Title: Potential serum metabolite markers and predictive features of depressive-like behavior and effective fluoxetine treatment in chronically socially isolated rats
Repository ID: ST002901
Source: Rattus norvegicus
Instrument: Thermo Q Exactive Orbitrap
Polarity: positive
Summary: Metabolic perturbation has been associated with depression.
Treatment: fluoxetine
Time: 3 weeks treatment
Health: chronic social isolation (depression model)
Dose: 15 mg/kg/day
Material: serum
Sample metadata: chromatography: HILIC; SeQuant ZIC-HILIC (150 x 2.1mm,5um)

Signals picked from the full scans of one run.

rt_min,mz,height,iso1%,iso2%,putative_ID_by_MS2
3.13,238.0990,1.8e9,14,32,Ketamine; C13H16ClNO [M+H]+
3.13,125.0151,6.4e7,8,30,C7H6Cl+
3.13,207.0568,6.3e7,13,32,C12H12ClO+
3.13,179.0619,2.7e7,11,31,C11H12Cl+
3.13,152.0259,4.4e6,15,32,
3.13,189.0463,3.6e6,20,35,C12H10Cl+
3.13,165.0099,3.4e6,12,31,
3.13,165.0463,2.9e6,20,-,
3.13,151.0306,2.1e6,11,31,C9H8Cl+
3.13,239.0894,1.7e6,-,-,
3.13,60.0230,1.7e6,-,-,
3.18,166.0416,5.3e7,9,31,C9H9ClN+
3.18,220.0884,2.4e7,14,32,C13H15ClN+
3.18,238.1116,1.2e7,12,16,
3.18,238.1091,1.0e7,14,109,
3.18,163.0306,4.9e6,13,32,C10H8Cl+
3.18,238.0828,3.7e6,-,-,
3.18,241.0935,3.2e6,-,-,
3.18,238.0793,2.7e6,-,-,
3.18,128.0619,2.6e6,-,-,
3.24,304.2992,6.0e6,19,-,C21H38N [M]+
3.24,721.2102,2.5e6,47,78,
3.35,83.0603,7.8e7,-,-,
3.35,81.0446,5.4e6,-,-,
3.45,298.3460,5.0e6,-,-,C20H44N+
3.45,61.0416,3.1e6,9,-,
3.51,61.0398,6.2e8,0,-,
3.51,102.0660,9.0e7,4,-,
3.51,121.0718,1.8e7,-,-,
3.51,62.0431,8.5e6,-,-,
3.51,62.0367,5.9e6,-,-,
3.51,100.0755,2.6e6,5,16,
3.56,61.0398,5.9e8,0,-,
3.56,224.0832,1.0e8,12,32,C12H15ClNO+
3.56,103.0693,3.2e6,7,-,
3.61,61.0398,3.2e8,0,1,
3.67,286.3097,1.5e7,18,-,
3.78,258.2784,7.4e7,16,-,
3.78,144.9819,1.6e6,-,-,
3.83,83.0602,7.6e7,-,-,
3.88,221.1194,5.9e6,-,-,
3.94,221.1104,2.3e9,12,5,C12H16N2S [M+H]+
3.94,504.2087,2.6e7,28,-,
3.94,230.2472,1.5e7,14,-,
3.94,222.1087,1.2e7,-,-,
3.94,441.2132,5.5e6,-,-,C24H33N4S2+
3.94,477.1896,4.3e6,26,-,
3.94,164.0525,2.6e6,14,-,C9H10NS+
3.94,147.0914,1.8e6,-,-,
3.99,133.0606,3.8e6,-,-,
3.99,221.1281,2.8e6,-,-,
3.99,130.1589,2.4e6,-,-,
3.99,115.0501,1.6e6,-,-,
4.05,238.0891,4.1e6,25,52,
4.05,239.0968,2.5e6,-,-,
4.10,238.0991,1.0e9,14,32,Ketamine; C13H16ClNO [M+H]+
4.10,125.0151,3.9e7,-,-,C7H6Cl+
4.10,207.0569,3.8e7,14,32,C12H12ClO+
4.10,166.0416,3.5e7,9,29,C9H9ClN+
4.10,179.0620,1.7e7,11,31,C11H12Cl+
4.10,220.0885,1.4e7,-,-,C13H15ClN+
4.10,127.0122,1.1e7,7,-,
4.10,222.0857,4.1e6,14,-,
4.10,163.0306,3.2e6,9,32,C10H8Cl+
4.10,152.0259,3.0e6,10,27,
4.10,189.0464,2.4e6,-,-,C12H10Cl+
4.10,165.0100,2.4e6,14,32,
4.10,237.1054,2.0e6,-,-,
4.10,241.0936,1.7e6,-,-,
4.10,128.0619,1.6e6,-,-,
4.26,83.0603,7.6e7,-,-,
4.26,81.0447,5.9e6,-,-,C4H5N2+
4.26,346.3307,3.3e6,20,-,
4.26,517.3295,1.8e6,-,-,
4.32,302.3047,7.2e6,18,2,
4.37,253.1000,1.9e7,12,4,C12H17N2O2S+
4.37,318.2996,1.2e7,18,2,
4.37,362.3255,2.1e6,20,2,C20H44NO4+
4.48,274.2735,3.1e7,18,2,
4.54,61.0398,7.0e6,-,-,
4.54,84.0636,3.5e6,-,-,
4.59,290.2682,3.1e6,16,-,C16H36NO3+
4.65,246.2422,4.7e6,14,-,C14H32NO2+
4.70,134.0599,3.0e7,8,-,
4.70,237.1052,2.0e7,12,1,
4.70,61.0398,6.4e6,-,-,
4.76,83.0602,6.5e7,5,-,
4.76,81.0447,5.2e6,-,-,C4H5N2+
4.76,144.9819,1.8e6,-,-,
4.81,139.0500,9.6e6,7,-,Urocanic acid; C6H6N2O2 [M+H]+
4.81,262.2371,2.7e6,14,-,
4.87,83.0604,4.5e7,7,-,
4.87,240.1144,3.2e6,13,32,
4.92,218.2112,4.8e6,12,-,C12H28NO2+
4.98,136.0617,2.2e6,7,-,
5.03,334.2370,2.7e6,21,2,C20H32NO3+
5.09,296.1251,7.9e6,17,1,
5.26,189.0867,5.3e6,7,-,
5.26,130.0497,3.0e6,4,-,
5.26,229.1179,2.9e6,10,-,C10H17N2O4+
5.26,211.0686,1.8e6,8,-,
5.26,247.1283,1.6e6,11,1,C10H19N2O5+
5.31,100.0755,2.4e6,-,-,
5.31,144.9820,1.7e6,-,-,
5.31,377.1447,1.7e6,18,2,C17H21N4O6+
5.53,83.0604,4.7e7,-,-,
5.70,242.0113,3.4e6,9,5,C9H8NO5S+
5.70,95.0603,2.8e6,-,-,C5H7N2+
5.70,144.9820,1.7e6,-,-,
5.75,210.0758,1.6e6,10,-,C10H12NO4+
5.81,426.3573,1.2e7,28,-,CAR 18:1; C25H47NO4 [M+H]+
5.81,328.1385,5.5e6,17,2,C15H22NO7+
5.81,428.3733,3.3e6,28,4,
5.86,424.3416,6.4e6,27,-,C25H46NO4+
5.92,400.3417,1.4e7,24,4,C23H46NO4+
5.92,398.3258,3.1e6,25,-,C23H44NO4+
5.97,253.1002,5.7e7,12,5,C12H17N2O2S+
5.97,84.0636,4.0e6,-,-,
6.03,370.2945,2.6e6,24,-,C21H40NO4+
6.08,372.3102,4.7e6,22,2,CAR 14:0; C21H41NO4 [M+H]+
6.08,219.1741,2.1e6,16,-,
6.14,294.1541,2.2e7,13,2,
6.19,344.2787,3.0e6,19,-,
6.25,252.0781,1.2e7,14,32,C13H15ClNO2+
6.25,81.0447,6.6e6,-,-,C4H5N2+
6.36,81.0448,5.6e6,-,-,
6.36,144.9820,1.6e6,-,-,
6.42,83.0603,9.6e7,5,-,
6.42,100.0755,3.8e6,-,-,
6.42,209.0724,3.3e6,-,-,C12H14ClO+
6.42,316.2475,1.9e6,19,-,CAR 10:0; C17H33NO4 [M+H]+
6.42,104.1068,1.6e6,6,-,C5H14NO+
6.47,254.0937,1.4e7,-,-,C13H17ClNO2+
6.47,256.0907,4.3e6,13,1,
6.47,226.0989,2.8e6,12,31,
6.53,533.3244,2.6e6,30,-,
6.58,74.0599,2.8e6,8,-,
6.58,238.0625,2.6e6,12,28,C12H13ClNO2+
6.64,240.0782,3.5e7,13,32,
6.64,166.0722,2.5e7,6,-,
6.64,132.1017,3.3e6,-,-,
6.64,195.0569,3.2e6,12,29,C11H12ClO+
6.64,177.0463,1.8e6,13,33,C11H10Cl+
6.69,83.0603,1.2e8,-,-,
6.69,74.0600,6.1e6,4,-,
6.69,300.2891,4.6e6,19,-,
6.69,288.2163,2.4e6,16,-,
6.69,282.2785,2.3e6,-,-,
6.74,100.0755,6.4e6,5,-,
6.74,156.1381,3.4e6,-,-,
6.74,184.0636,1.6e6,-,-,C5H14NO4S+
6.91,280.1385,6.2e6,11,-,C11H22NO7+
6.91,61.0398,5.7e6,-,-,
6.97,768.5520,2.3e6,46,12,
6.97,627.5335,1.8e6,46,10,
7.02,83.0602,1.4e8,0,-,
7.02,260.1851,3.7e6,12,-,
7.08,744.5522,3.8e6,45,14,C41H79NO8P+
7.14,716.5211,2.1e6,-,-,PE 34:2; C39H74NO8P [M+H]+
7.14,132.1017,1.7e6,-,-,
7.25,246.1695,4.3e7,13,1,
7.25,142.1225,5.6e6,8,-,C8H16NO+
7.25,61.0398,5.2e6,-,-,
7.25,267.1155,1.7e6,13,4,
7.30,116.1068,1.9e7,7,-,C6H14NO+
7.30,312.1103,2.2e6,11,5,C11H22NO7S+
7.30,266.1381,1.8e6,27,-,C14H20NO4+
7.36,174.1234,2.1e6,6,-,C7H16N3O2+
7.36,244.1538,1.9e6,14,-,CAR 5:1; C12H22NO4 [M]+
7.42,61.0398,5.0e6,-,-,
7.42,132.1017,2.6e6,-,-,
7.47,83.0602,1.7e8,0,-,
7.47,81.0447,6.0e6,-,-,C4H5N2+
7.53,232.1539,1.4e8,12,1,C11H22NO4+
7.53,60.0446,2.1e6,-,-,
7.53,144.9819,1.7e6,-,-,
7.58,100.0755,6.1e6,-,-,C5H10NO+
7.58,102.0912,2.8e6,5,-,
7.58,104.1068,2.6e6,-,-,C5H14NO [M]+
7.58,356.2421,2.2e6,-,-,CAR 12:2;O; C19H33NO5 [M+H]+
7.64,112.0503,2.5e6,-,-,
7.64,173.0918,2.0e6,8,-,
7.69,158.1537,3.2e7,-,-,C9H20NO+
7.69,202.1070,4.6e6,9,-,C9H16NO4+
7.69,86.0962,3.8e6,6,-,C5H12N+
7.80,61.0398,4.0e6,-,-,
7.80,176.0737,3.1e6,-,-,C7H14NO2S+
7.80,132.1017,3.1e6,-,-,
7.80,226.0817,2.9e6,-,-,C9H12N3O4+
7.80,181.1081,2.7e6,-,-,C8H13N4O+
7.86,464.3127,6.9e6,25,-,C23H47NO6P+
7.97,218.1384,4.9e8,11,1,
7.97,83.0602,1.8e8,4,-,
7.97,502.2917,1.6e7,26,-,
7.97,84.0636,8.6e6,-,-,
7.97,61.0398,3.7e6,-,-,
7.97,526.2915,2.2e6,-,-,
7.97,144.1017,1.8e6,-,-,
7.97,219.1360,1.6e6,-,-,
8.02,160.1329,3.8e7,8,-,C8H18NO2+
